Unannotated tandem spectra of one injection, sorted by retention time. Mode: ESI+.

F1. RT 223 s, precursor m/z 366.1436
366.141	100
364.188	16
364.206	15
223.142	15
149.015	13
333.195	13
187.104	13
190.163	13
191.071	13
254.220	13
293.215	13
155.110	12
257.155	12
313.225	12
161.091	11
193.124	11
205.115	11
283.113	11
309.216	11
193.194	10
244.114	10
264.047	10
306.223	10
308.195	10
364.051	10
155.076	10
164.929	10
168.994	10

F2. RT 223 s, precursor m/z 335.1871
335.183	100
149.061	31
150.062	20
333.177	19
135.077	13
173.060	12
299.234	12
176.069	12
192.136	12
323.710	12
218.122	11
315.176	11
328.093	11
111.081	11
143.104	10
222.080	10
217.121	10
206.008	9
257.133	9
292.235	9
316.125	9
151.100	8
295.060	7
297.149	7
291.172	6

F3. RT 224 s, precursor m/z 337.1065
337.106	100
335.180	33
120.077	7
257.187	5
128.993	5
178.093	5
335.228	5
133.102	4
201.125	4
175.112	4
211.052	4
135.080	4
203.878	4
141.113	4
143.092	4
150.068	4
176.068	4
183.097	4
232.085	4
283.089	4
161.131	4
201.038	4
204.054	4
274.922	4
276.200	4
334.230	4

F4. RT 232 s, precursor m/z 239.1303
163.076	100
105.033	47
164.080	12
104.060	3
204.922	3
209.055	3
135.045	3
92.965	3
237.233	3
122.048	3
153.131	3
95.086	3
106.037	3
222.051	3
215.023	2
223.173	2
83.012	2
119.016	2
132.978	2
184.113	2
211.859	2
188.109	2
191.132	2
165.078	2

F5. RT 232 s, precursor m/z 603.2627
365.136	100
366.138	51
261.109	21
262.107	13
367.141	9
473.077	8
573.537	7
325.139	7
328.017	7
449.868	7
254.141	6
463.709	6
527.554	6
323.186	6
402.140	6
427.160	6
562.047	6
127.108	6
131.091	6
133.085	6
188.106	6
371.141	6
148.966	6
182.119	6
267.030	6
363.170	5
426.244	5
483.195	5

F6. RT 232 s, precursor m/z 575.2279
337.103	100
261.111	20
338.106	16
175.104	14
365.137	14
573.310	14
366.136	12
133.090	9
262.126	9
96.093	9
146.097	9
515.313	9
262.100	8
121.103	8
161.055	8
165.144	8
177.117	8
193.094	8
199.094	8
298.162	8
349.163	8
363.106	8
404.064	8
466.131	8
529.286	8
550.049	8
573.237	8
304.857	7

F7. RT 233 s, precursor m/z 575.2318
337.104	100
338.107	29
261.111	28
365.134	16
313.112	10
335.183	10
339.214	9
340.067	8
380.229	7
188.098	7
373.263	7
221.149	7
160.990	7
337.195	7
325.189	6
453.655	6
339.100	6
521.261	6
141.068	5
258.093	5
326.144	5
338.197	5
148.106	5
159.110	5
309.076	5
333.187	5
431.127	5
244.782	5

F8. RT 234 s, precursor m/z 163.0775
105.033	100
163.075	85
106.035	13
135.045	5
161.053	4
131.053	4
123.052	4
129.038	3
101.963	3
161.093	3
145.118	3
144.967	2
130.041	2
133.104	2

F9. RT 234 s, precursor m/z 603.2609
365.136	100
366.145	30
261.110	16
365.193	16
133.086	12
367.147	9
177.113	9
262.113	9
179.105	7
452.279	7
133.070	7
177.059	7
367.679	7
277.152	7
382.220	7
181.109	6
232.130	6
339.229	6
582.558	6
478.260	6
564.855	6
601.664	6
160.991	6
291.097	6
304.697	6
354.201	6
414.244	6
414.713	6

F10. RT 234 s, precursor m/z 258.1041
163.074	100
105.032	48
239.130	26
106.037	16
256.234	16
164.077	14
256.266	13
240.133	12
121.105	10
113.148	9
213.198	9
218.174	9
241.131	8
250.106	8
187.068	8
215.129	8
235.084	8
238.232	8
249.010	8
156.078	8
179.004	8
258.106	8
133.086	7
136.117	7
207.131	7
215.104	7
223.083	7
225.199	7

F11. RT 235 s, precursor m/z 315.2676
212.200	100
213.203	20
149.060	17
105.034	6
150.065	6
315.265	5
243.134	4
221.160	3
150.085	2
160.997	2
255.153	2
97.060	2
300.129	2
259.081	2

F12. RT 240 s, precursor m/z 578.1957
337.104	100
261.110	46
338.107	42
340.069	31
358.080	31
433.215	29
262.110	24
179.000	20
345.153	20
434.215	18
217.105	17
215.027	15
323.089	15
355.114	15
365.128	15
111.044	14
167.063	14
339.107	13
515.193	13
547.078	13
266.089	12
173.079	12
187.094	12
311.064	11
578.199	11
133.093	11
160.992	11
277.089	11

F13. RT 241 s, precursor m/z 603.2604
365.135	100
261.110	35
601.239	27
366.136	27
262.110	15
367.139	11
265.175	6
181.042	6
273.158	6
365.204	6
585.301	6
173.089	6
295.091	6
521.329	6
594.046	6
147.115	5
188.117	5
227.920	5
339.127	5
372.184	5
461.173	5
563.779	5
111.081	5
267.050	5
287.165	5
301.074	5
327.161	5
599.535	5

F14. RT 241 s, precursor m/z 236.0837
163.075	100
105.033	30
117.090	8
177.085	3
155.072	3
123.042	3
185.048	2
234.118	2

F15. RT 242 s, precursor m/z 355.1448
236.080	100
273.067	13
258.098	10
355.144	9
155.069	8
163.026	7
145.019	6
159.033	6
214.083	6
261.137	6
100.995	6
229.076	5
159.063	5
291.073	5
237.084	4
238.081	4
127.076	4
105.031	4
148.041	4
225.113	4
326.104	4
353.120	4
111.081	3
231.074	3
313.225	3
336.243	3
243.065	3
253.007	3

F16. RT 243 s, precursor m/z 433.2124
433.207	100
155.070	18
389.181	12
217.108	7
113.060	4
111.045	4
99.044	4
127.075	4
390.184	3
173.080	2
197.018	2
311.212	1
137.098	1
291.161	1
258.116	1
260.090	1
295.189	1
345.154	1
413.128	1
199.103	1
219.111	1
262.111	1
269.307	1
325.997	1
177.096	1
181.088	1
233.116	1
261.137	1

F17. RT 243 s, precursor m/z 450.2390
433.206	100
434.207	28
155.070	11
236.080	7
435.212	6
217.109	4
127.076	4
173.078	4
111.042	3
261.104	3
163.078	3
299.165	2
334.164	2
345.154	2
128.079	2
138.031	2
157.071	2
240.144	2

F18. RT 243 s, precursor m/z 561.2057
323.079	100
324.083	14
341.093	14
160.990	13
515.200	13
197.011	12
179.000	11
516.201	10
295.083	9
326.097	8
156.080	7
277.081	6
299.134	5
93.070	5
282.033	5
314.867	5
528.307	5
155.090	5
215.021	5
168.108	5
177.111	5
178.114	4
211.116	4
271.173	4
311.056	4
480.471	4
102.069	4
261.105	4

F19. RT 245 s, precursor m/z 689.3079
689.299	100
125.094	6
195.102	5
349.202	5
127.077	4
556.568	4
473.220	4
508.030	4
328.204	3
652.360	3
664.580	3
677.741	3
380.217	3
637.127	3
516.600	3
543.567	3
567.301	3
277.132	3
450.251	3
514.812	3
626.392	3
156.085	3
309.184	3
315.944	3
647.043	3
132.094	3
218.112	3
247.152	3

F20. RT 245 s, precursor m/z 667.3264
433.205	100
155.071	77
649.300	54
217.106	51
173.080	50
434.207	34
261.132	29
323.167	28
111.044	24
650.311	23
156.069	17
141.094	16
389.179	16
451.214	16
477.238	14
435.215	14
539.271	14
605.284	12
429.135	11
606.294	11
651.328	11
478.217	10
552.193	10
561.251	10
207.142	9
337.094	9
199.098	8
225.125	8

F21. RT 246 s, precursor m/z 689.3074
689.298	100
685.342	1
455.190	1
155.070	1
217.103	1
433.200	1
686.353	1
127.077	1
353.133	1
668.310	1
352.216	1
561.261	1
434.203	1
543.258	1
541.274	1
563.731	1
343.178	1
375.174	1
601.237	1
470.313	1
589.025	1
227.071	1
473.197	1
183.089	1
241.039	1
296.116	1
327.137	1
181.050	1

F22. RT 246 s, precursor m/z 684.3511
433.206	100
155.070	77
649.307	67
684.342	65
217.108	65
353.228	50
111.044	41
323.171	40
173.080	40
667.312	30
561.251	27
650.313	23
451.219	22
434.208	20
539.270	19
261.135	18
477.228	18
127.075	16
562.253	15
389.177	13
651.310	11
353.130	10
324.175	10
156.075	9
174.083	9
218.107	9
354.235	9
369.189	9

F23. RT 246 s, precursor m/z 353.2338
289.110	100
351.210	45
301.174	19
301.129	17
236.070	16
229.078	15
245.090	15
214.076	15
300.095	14
142.040	14
303.327	14
337.170	14
267.095	13
193.121	13
193.160	13
197.082	13
339.181	13
99.043	12
137.093	12
242.204	12
272.113	12
290.112	12
91.057	12
154.077	12
245.112	12
251.189	12
277.221	12
322.117	12

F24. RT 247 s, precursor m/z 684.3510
353.230	100
155.070	99
433.204	91
684.341	63
650.305	60
649.305	51
323.166	29
667.317	27
111.044	26
217.104	26
261.133	24
389.178	23
605.278	22
127.078	20
354.234	20
199.095	18
173.082	18
668.325	17
651.316	17
345.146	16
539.271	16
326.974	16
343.199	16
516.839	15
130.075	13
245.115	13
540.267	13
561.254	13

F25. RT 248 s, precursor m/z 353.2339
353.229	100
351.212	19
289.111	16
351.178	8
208.151	6
100.989	6
209.101	6
267.092	6
236.085	6
285.177	6
101.063	5
261.124	5
195.072	5
235.157	5
151.007	5
291.158	5
335.132	5
338.167	5
163.027	5
187.033	5
217.109	5
297.171	5
311.120	5
319.226	5
334.055	5
334.230	5
157.083	5
175.115	5

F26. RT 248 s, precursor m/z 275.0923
275.090	100
191.106	22
163.108	15
178.135	12
117.059	11
189.095	11
135.110	10
215.110	10
217.074	10
105.068	9
141.072	9
151.112	9
153.126	9
211.991	9
214.079	9
259.094	9
109.103	9
163.151	9
173.129	9
184.013	9
208.208	9
209.150	9
257.069	9
181.942	9
229.039	9
253.121	9
256.190	9
123.074	8

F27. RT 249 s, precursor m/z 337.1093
217.989	100
204.105	96
301.177	96
206.167	93
300.102	89
335.143	89
151.078	85
159.118	85
314.236	85
320.174	85
105.074	81
280.126	81
176.066	78
294.056	78
297.054	78
303.134	78
321.166	78
113.055	74
136.080	74
203.143	74
209.118	74
257.250	74
289.129	74
335.175	74
189.086	70
222.077	70
249.226	70
271.013	70

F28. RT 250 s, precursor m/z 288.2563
252.231	100
253.236	23
129.054	14
288.255	13
240.234	12
222.218	11
116.067	10
95.088	10
190.078	10
93.053	9
272.150	9
166.054	9
133.022	8
145.051	8
197.038	8
250.221	8
252.274	8
119.087	8
217.195	8
273.187	8
106.065	8
153.092	8
259.177	8
280.905	8
117.052	7
136.078	7
137.130	7
165.095	7

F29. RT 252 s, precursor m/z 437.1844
377.156	100
435.271	62
317.138	26
435.234	23
318.132	19
378.160	15
435.168	13
116.060	12
222.095	12
315.934	12
319.137	11
392.348	11
235.130	11
239.147	11
277.141	11
281.149	11
303.130	11
311.131	11
133.104	11
177.091	11
242.071	11
247.173	11
400.249	11
119.082	10
209.081	10
245.094	10
367.035	10
101.951	10

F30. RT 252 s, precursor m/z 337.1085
121.064	100
159.121	100
101.059	96
297.058	93
222.071	89
260.142	89
335.217	89
168.991	85
184.043	85
191.033	85
325.728	85
179.103	81
332.060	81
127.112	78
199.094	78
277.175	78
321.104	78
105.030	74
235.139	74
301.209	74
109.103	70
176.066	70
181.050	70
204.017	70
273.888	70
163.075	67
335.180	48

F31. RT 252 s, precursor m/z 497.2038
261.111	100
259.094	63
497.201	57
260.098	20
262.113	19
437.173	11
125.094	9
265.182	7
436.108	7
416.721	7
427.160	7
136.071	6
263.116	6
295.224	6
204.077	6
291.206	6
369.251	6
91.052	6
127.115	6
170.026	6
187.041	6
337.102	6
348.220	6
360.217	6
417.151	6
95.047	6
142.073	6
170.940	6

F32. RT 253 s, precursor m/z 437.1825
377.157	100
435.245	50
235.132	45
165.090	33
435.275	27
133.100	26
246.113	26
275.212	23
435.168	23
435.217	22
181.021	21
119.083	21
211.917	21
385.813	21
155.093	20
182.052	19
209.047	19
236.132	19
327.208	19
367.240	19
243.174	18
295.146	18
311.166	18
111.081	17
147.079	17
177.051	17
181.050	17
402.200	17

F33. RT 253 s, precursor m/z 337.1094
335.189	100
335.235	65
329.221	49
116.060	44
156.080	44
317.189	41
239.126	40
245.200	38
299.186	38
141.094	37
302.214	37
314.052	37
321.061	37
97.969	35
145.099	35
180.991	35
199.111	35
209.052	35
294.022	35
303.161	35
319.284	35
94.063	33
105.001	33
129.063	33
209.098	33
301.067	33
335.278	33
107.052	32

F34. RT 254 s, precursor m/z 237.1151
163.075	100
105.033	58
115.074	18
164.080	16
200.135	12
101.095	10
123.012	9
206.936	8
136.080	8
135.084	8
182.122	8
203.941	8
231.089	8
175.122	7
201.167	7
123.116	7
129.032	7
134.957	7
189.108	7
227.059	7
97.062	5

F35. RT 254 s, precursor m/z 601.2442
365.134	100
366.141	18
259.098	17
261.108	14
177.109	10
178.116	10
133.090	10
221.118	9
265.175	9
175.091	9
364.217	8
188.103	7
447.223	7
483.221	7
102.069	7
210.109	7
212.134	7
254.153	7
324.838	7
584.152	7
510.952	7
209.104	7
331.114	7
355.208	7
369.205	7
391.198	7
430.660	7
113.055	6

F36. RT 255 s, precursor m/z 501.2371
261.110	100
133.088	16
177.112	11
146.093	11
178.111	10
263.112	10
498.209	10
262.111	10
499.320	10
447.269	9
175.083	9
147.038	8
199.120	8
287.105	7
340.097	7
279.155	7
293.211	7
117.089	6
135.091	6
232.121	6
423.126	6
499.205	6
124.079	6
175.105	6
161.131	6
187.006	6
210.117	6
221.155	6

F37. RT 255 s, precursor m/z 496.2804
261.110	100
102.067	30
133.086	22
259.099	18
433.215	16
201.116	13
493.314	13
221.139	12
177.113	12
217.105	12
479.243	12
263.147	11
254.147	9
265.152	9
119.083	9
146.096	8
164.095	8
96.054	8
107.085	8
494.334	8
112.042	8
168.105	8
178.115	8
240.138	8
461.263	8
135.082	8
175.086	8
223.119	8

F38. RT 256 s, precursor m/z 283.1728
107.049	100
189.128	16
133.068	10
108.054	10
105.070	8
147.077	8
243.227	7
264.127	6
278.173	6
131.050	5
137.094	5
221.033	5
281.173	5
244.238	5
259.136	5
117.091	4
122.070	4
134.069	4
225.044	4
189.158	4
212.236	4
264.160	4
267.040	4
281.140	4
152.065	4
191.170	4
207.139	4
211.130	4

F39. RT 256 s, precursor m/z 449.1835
449.179	100
334.085	10
368.140	8
215.090	8
311.233	8
341.235	8
447.279	8
135.045	8
264.179	8
149.066	8
245.134	8
142.978	7
143.108	7
188.106	7
376.937	7
433.206	7
446.240	7
183.103	7
187.041	7
190.116	7
197.010	7
233.085	7
276.137	7
285.110	7
439.203	7
110.069	6
189.133	6
292.184	6

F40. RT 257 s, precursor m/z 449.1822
449.178	100
250.156	12
253.096	12
447.286	12
227.116	11
388.219	11
97.064	11
415.216	10
121.066	10
129.090	9
201.100	9
341.243	9
397.216	9
433.214	9
124.006	9
173.081	9
365.197	9
439.711	9
151.063	8
191.099	8
276.090	8
431.202	8
431.275	8
149.100	8
185.110	8
294.073	8
310.216	8
333.162	8

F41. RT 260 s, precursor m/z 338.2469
191.107	100
156.075	77
110.072	73
155.142	66
192.067	61
121.101	59
163.116	59
131.086	57
198.091	57
322.213	57
116.059	55
126.984	55
190.053	55
206.113	55
246.116	55
110.974	52
133.081	52
137.002	52
301.184	52
312.068	52
331.212	50
333.169	50
129.973	48
149.098	48
169.027	48
169.092	48
248.072	48
284.194	48

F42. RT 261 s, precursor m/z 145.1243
145.124	100
103.075	29
117.089	25
109.102	15
125.098	13
115.074	12
104.080	9
123.096	9
126.908	9
98.973	8
117.071	8
143.101	8
118.095	7
127.119	7
143.047	7
99.080	7
87.120	6
123.043	6

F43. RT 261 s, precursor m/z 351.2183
349.194	100
329.211	59
241.734	50
169.125	48
203.129	46
251.120	46
347.230	46
135.119	44
97.965	43
185.115	43
239.122	43
163.078	41
174.121	41
219.224	41
283.152	41
291.148	41
110.067	39
145.123	39
147.116	39
192.070	39
229.113	39
241.104	39
134.074	37
172.990	37
109.064	35
260.209	35
277.195	35
278.116	35

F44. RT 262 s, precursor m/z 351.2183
351.213	100
349.198	24
267.027	10
123.012	8
300.988	8
341.231	8
293.208	8
349.155	8
151.112	8
198.016	8
265.169	8
277.258	8
99.047	7
117.069	7
121.061	7
157.108	7
331.288	7
111.085	7
247.102	7
282.173	7
327.164	7
328.158	7
335.219	7
181.160	7
237.110	7
284.104	7
305.076	7
333.180	7

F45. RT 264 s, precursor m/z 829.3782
377.072	100
243.050	36
395.080	29
557.131	24
255.230	21
378.074	20
127.040	12
251.040	12
256.237	10
396.088	9
359.061	9
825.953	8
109.030	8
117.018	7
539.121	7
379.075	6
521.111	6
422.243	6
133.087	5
244.053	5
261.060	5
293.045	5
353.176	5
625.776	4
245.882	4
410.279	4
558.134	4
563.080	4

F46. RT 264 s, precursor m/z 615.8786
177.111	100
133.086	98
124.080	60
199.124	59
146.093	50
221.138	45
155.098	42
255.229	34
102.067	29
131.069	21
175.096	19
243.151	18
168.108	17
190.117	17
134.088	14
265.163	13
309.190	12
232.127	11
459.269	11
212.134	10
166.088	10
273.242	10
200.125	9
254.149	8
525.286	8
210.119	8
117.093	8
219.208	8

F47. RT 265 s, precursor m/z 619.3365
619.328	100
133.086	60
177.112	40
199.124	32
124.080	20
221.139	20
102.067	19
146.093	19
168.107	16
155.098	16
243.151	14
265.161	10
457.276	10
190.121	9
144.075	8
309.191	8
255.234	8
134.090	8
166.091	6
175.096	6
459.267	6
178.117	6
210.119	6
397.245	5
203.053	5
215.133	5
300.186	5
371.217	5

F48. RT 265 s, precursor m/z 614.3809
255.232	100
177.111	29
163.059	20
273.241	19
133.086	17
146.093	16
124.081	15
221.138	14
256.234	10
265.161	10
155.097	10
243.148	9
237.218	8
232.133	7
102.069	7
168.106	7
270.833	7
190.121	6
166.090	6
274.242	6
325.117	6
145.046	5
164.107	5
220.211	5
257.236	5
127.040	5
261.115	5
309.196	5

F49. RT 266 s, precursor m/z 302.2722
266.247	100
236.235	18
267.250	18
165.172	15
237.240	14
302.274	12
123.116	12
284.263	11
285.258	10
249.227	9
265.224	8
95.070	8
101.059	8
149.132	8
239.261	8
264.234	8
273.144	8
275.301	8
181.056	7
209.190	7
267.053	7
267.198	7
187.093	7
191.910	7
223.206	7
254.248	7
261.114	7
267.305	7

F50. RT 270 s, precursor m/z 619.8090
177.111	100
133.085	77
146.093	58
221.137	52
124.080	48
199.125	37
168.108	33
166.090	25
188.102	22
155.100	21
102.066	19
243.151	19
210.117	18
309.187	17
232.126	14
134.091	13
222.139	12
234.145	11
371.231	11
117.090	11
617.367	11
212.136	11
287.175	10
415.239	10
145.013	10
254.140	9
200.128	9
190.117	9

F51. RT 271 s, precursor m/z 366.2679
366.263	100
348.252	56
256.097	49
160.118	44
108.991	41
347.234	41
349.194	39
140.061	38
151.112	38
155.105	38
239.264	38
247.140	38
282.196	38
323.086	38
119.053	36
136.085	36
294.264	36
321.254	36
364.159	36
165.128	34
225.089	34
228.151	34
288.170	34
314.176	34
364.293	34
209.153	33
361.751	33
119.081	31

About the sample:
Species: Homo sapiens
Acquired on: maXis
Sample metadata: material: skin swab
Project: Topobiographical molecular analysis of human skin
